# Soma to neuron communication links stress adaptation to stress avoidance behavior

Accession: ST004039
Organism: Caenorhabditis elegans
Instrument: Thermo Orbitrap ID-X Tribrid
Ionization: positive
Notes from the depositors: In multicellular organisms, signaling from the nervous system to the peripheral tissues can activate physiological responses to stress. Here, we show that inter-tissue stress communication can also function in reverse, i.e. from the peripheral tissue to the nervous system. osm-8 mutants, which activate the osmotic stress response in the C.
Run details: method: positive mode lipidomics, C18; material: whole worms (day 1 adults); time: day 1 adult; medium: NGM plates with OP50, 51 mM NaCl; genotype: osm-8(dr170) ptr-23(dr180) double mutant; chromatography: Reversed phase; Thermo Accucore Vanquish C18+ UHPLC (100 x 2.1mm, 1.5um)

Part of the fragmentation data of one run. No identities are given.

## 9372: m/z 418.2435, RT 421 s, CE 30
# Abundant (above 30% of base peak)
53.962 97.065 110.951 121.039 151.989 252.776 306.667

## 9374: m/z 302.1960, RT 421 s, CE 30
# Abundant (above 30% of base peak)
270.089

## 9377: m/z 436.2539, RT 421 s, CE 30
# Abundant (above 30% of base peak)
73.575 88.113 108.929 128.479 134.779 149.024

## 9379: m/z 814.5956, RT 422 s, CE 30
# Abundant (above 30% of base peak)
184.073
# Less abundant (5-30%)
86.096
# Low abundance (below 5%)
146.982 185.077

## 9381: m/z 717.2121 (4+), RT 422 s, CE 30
# Abundant (above 30% of base peak)
216.124 717.213
# Less abundant (5-30%)
229.447 277.642 278.233 569.345 695.788 2007.101

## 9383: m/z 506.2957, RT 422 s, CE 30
# Abundant (above 30% of base peak)
75.956 88.112 156.167 164.793 323.726 422.741

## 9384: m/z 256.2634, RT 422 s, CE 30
# Abundant (above 30% of base peak)
256.264
# Less abundant (5-30%)
67.768 70.573 111.044 145.140

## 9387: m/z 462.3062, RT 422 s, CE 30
# Abundant (above 30% of base peak)
54.027 88.112 91.068 160.822 262.758

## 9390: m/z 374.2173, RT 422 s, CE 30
# Abundant (above 30% of base peak)
181.954 241.283

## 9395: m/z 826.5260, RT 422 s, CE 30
# Abundant (above 30% of base peak)
184.073
# Less abundant (5-30%)
146.982 642.460 643.460 767.453
# Low abundance (below 5%)
826.526

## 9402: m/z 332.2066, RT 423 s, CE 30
# Abundant (above 30% of base peak)
74.805 75.885 92.193 159.311 169.087

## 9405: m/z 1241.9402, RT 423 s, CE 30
# Abundant (above 30% of base peak)
184.073
# Less abundant (5-30%)
240.295 802.533
# Low abundance (below 5%)
163.202

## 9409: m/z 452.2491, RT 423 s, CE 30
# Abundant (above 30% of base peak)
59.924 61.889 64.063 89.059 149.029 256.837 374.032

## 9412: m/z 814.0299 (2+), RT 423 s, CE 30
# Abundant (above 30% of base peak)
184.073
# Less abundant (5-30%)
185.076 641.452
# Low abundance (below 5%)
524.314 642.460 824.522

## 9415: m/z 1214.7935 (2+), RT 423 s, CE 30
# Abundant (above 30% of base peak)
184.073
# Less abundant (5-30%)
250.693 500.315 524.315 619.477 641.456 642.458 725.735 765.454 766.462 802.550 803.545 824.520 825.528 1415.478 1538.377 2215.991
# Low abundance (below 5%)
858.048 1022.569

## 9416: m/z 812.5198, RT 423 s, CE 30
# Abundant (above 30% of base peak)
184.073
# Less abundant (5-30%)
86.097 146.982 629.454

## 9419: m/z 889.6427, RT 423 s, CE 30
# Abundant (above 30% of base peak)
184.074
# Less abundant (5-30%)
94.602 156.487 408.487 864.934

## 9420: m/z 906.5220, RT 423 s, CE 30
# Abundant (above 30% of base peak)
146.982 184.074 641.458 765.453
# Less abundant (5-30%)
180.978 294.055 427.487 431.076 479.489 824.520

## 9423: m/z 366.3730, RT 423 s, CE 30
# Abundant (above 30% of base peak)
366.375
# Less abundant (5-30%)
63.126 96.554 284.295

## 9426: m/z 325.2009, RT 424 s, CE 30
# Abundant (above 30% of base peak)
56.777 95.978 199.046 218.736 310.169

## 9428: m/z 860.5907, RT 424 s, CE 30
# Abundant (above 30% of base peak)
184.073
# Low abundance (below 5%)
802.538

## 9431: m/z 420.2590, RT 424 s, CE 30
# Abundant (above 30% of base peak)
54.538 64.653 120.607 129.566 132.671 341.180

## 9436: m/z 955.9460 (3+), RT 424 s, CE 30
# Abundant (above 30% of base peak)
216.123 955.948
# Less abundant (5-30%)
202.108 285.183 298.201 325.722 334.729 367.260 375.770 385.268 476.319 485.287 533.328 617.905 618.415 768.467 855.883 884.583 1051.628 1052.646 1284.853 1285.335 1434.931
# Low abundance (below 5%)
499.299 568.363 855.219 1627.254

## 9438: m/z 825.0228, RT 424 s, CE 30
# Abundant (above 30% of base peak)
146.982 641.454 642.457
# Less abundant (5-30%)
184.073 619.472 765.446 766.450
# Low abundance (below 5%)
93.070 487.220

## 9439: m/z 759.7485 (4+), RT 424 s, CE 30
# Abundant (above 30% of base peak)
476.820 618.517 759.746
# Less abundant (5-30%)
294.160 303.424 476.318 809.651 1383.372 2687.476

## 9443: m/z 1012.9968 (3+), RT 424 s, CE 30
# Abundant (above 30% of base peak)
1012.982
# Less abundant (5-30%)
285.180 323.640 450.145 454.287 485.286 517.857 567.248 801.523 851.537 902.083 1284.824

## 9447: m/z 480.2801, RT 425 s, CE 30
# Abundant (above 30% of base peak)
215.808 332.123 395.994 437.747

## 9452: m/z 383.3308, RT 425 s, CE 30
# Abundant (above 30% of base peak)
383.331
# Less abundant (5-30%)
58.558 108.600 108.757 111.566 141.592 291.300 292.832

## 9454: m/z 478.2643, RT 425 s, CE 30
# Abundant (above 30% of base peak)
88.112 184.134 202.108 433.395
# Less abundant (5-30%)
143.095 310.867

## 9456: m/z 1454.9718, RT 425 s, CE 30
# Abundant (above 30% of base peak)
184.073
# Less abundant (5-30%)
209.419 463.403 936.064
